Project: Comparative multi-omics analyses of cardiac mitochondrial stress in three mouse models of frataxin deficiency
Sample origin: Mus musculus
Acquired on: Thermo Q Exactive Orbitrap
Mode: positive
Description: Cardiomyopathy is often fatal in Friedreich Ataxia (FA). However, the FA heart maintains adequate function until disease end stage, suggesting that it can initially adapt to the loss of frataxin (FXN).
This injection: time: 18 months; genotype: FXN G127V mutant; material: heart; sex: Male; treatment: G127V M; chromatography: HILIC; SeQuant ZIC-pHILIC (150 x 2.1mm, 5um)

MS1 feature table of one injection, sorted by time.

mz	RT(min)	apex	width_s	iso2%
218.147	5.98	2.7e5	14	-
146.122	5.98	6.0e4	13	-
304.008	5.98	5.1e4	31	-
171.138	5.98	4.9e4	50	-
146.980	5.98	4.2e4	28	-
379.994	5.98	3.5e4	18	-
212.074	5.98	3.2e4	9	-
294.227	5.98	2.9e4	41	-
213.124	5.98	2.6e4	26	-
270.170	6.00	9.6e4	17	-
158.110	6.00	6.8e4	12	-
85.028	6.00	6.3e4	10	-
218.121	6.00	5.2e4	9	-
322.006	6.00	3.3e4	29	-
181.047	6.00	2.7e4	13	-
179.082	6.00	2.6e4	45	-
256.094	6.00	2.4e4	12	-
159.065	6.03	9.8e4	14	-
223.009	6.03	3.5e4	36	-
174.076	6.03	3.2e4	39	-
375.249	6.03	2.9e4	8	-
425.048	6.03	2.9e4	15	-
147.092	6.03	2.6e4	40	-
431.052	6.05	3.7e4	18	-
227.070	6.05	3.0e4	36	-
201.123	6.05	2.7e4	41	-
219.137	6.07	1.7e5	13	-
122.547	6.07	1.2e5	9	-
144.102	6.07	9.1e4	19	-
196.108	6.07	7.6e4	13	-
170.096	6.07	6.7e4	26	-
181.015	6.07	5.6e4	84	-
303.228	6.07	5.4e4	11	-
150.091	6.07	5.3e4	20	-
196.073	6.07	5.1e4	9	-
135.055	6.07	4.8e4	39	-
199.108	6.07	4.5e4	15	-
406.053	6.07	4.2e4	19	-
140.070	6.07	3.8e4	17	-
311.022	6.07	3.4e4	15	-
447.029	6.07	3.3e4	13	-
612.070	6.07	3.2e4	5	-
123.092	6.07	2.7e4	39	-
371.068	6.07	2.3e4	6	-
221.021	6.07	2.2e4	19	-
180.099	6.09	2.5e5	11	-
87.044	6.09	7.9e4	18	-
325.017	6.09	7.5e4	15	-
113.035	6.09	4.6e4	14	-
349.049	6.09	3.4e4	15	-
374.018	6.09	3.0e4	11	-
208.081	6.09	2.6e4	17	-
196.004	6.09	2.4e4	5	-
163.087	6.09	2.4e4	34	-
384.071	6.11	2.0e5	19	-
289.040	6.11	1.3e5	14	-
568.119	6.11	3.1e4	8	-
360.027	6.11	2.8e4	11	-
327.015	6.11	2.6e4	10	-
611.184	6.11	2.6e4	39	-
156.066	6.11	2.3e4	54	-
327.067	6.13	1.0e5	15	-
368.094	6.13	8.9e4	17	-
343.045	6.13	6.8e4	18	-
242.152	6.13	6.4e4	13	-
215.139	6.13	4.7e4	10	-
832.239	6.13	3.1e4	90	-
207.018	6.13	2.9e4	39	-
401.003	6.13	2.7e4	10	-
386.265	6.15	1.3e5	10	-
390.076	6.15	5.8e4	14	-
387.046	6.15	5.8e4	17	-
446.286	6.15	5.2e4	6	-
152.057	6.15	3.9e4	6	-
177.043	6.15	3.1e4	10	-
189.123	6.15	2.8e4	14	-
197.027	6.17	4.8e4	11	-
259.190	6.17	3.3e4	90	-
70.065	6.19	9.2e4	6	-
263.136	6.19	8.1e4	19	-
368.149	6.19	5.4e4	13	-
374.265	6.19	4.6e4	9	-
373.322	6.19	4.1e4	10	-
685.203	6.19	3.5e4	60	-
136.064	6.19	3.1e4	9	-
175.045	6.22	2.0e5	11	-
216.072	6.22	1.5e5	13	-
142.086	6.22	1.2e5	19	-
267.111	6.22	1.1e5	19	-
72.080	6.22	8.2e4	15	-
469.302	6.22	8.1e4	10	-
266.006	6.22	4.0e4	39	-
220.133	6.22	3.6e4	13	-
434.196	6.22	2.8e4	6	-
191.023	6.24	1.0e5	11	-
134.060	6.24	5.3e4	19	-
213.004	6.24	4.8e4	8	-
239.128	6.24	3.2e4	13	-
139.998	6.24	2.4e4	8	-
232.049	6.26	2.0e5	14	-
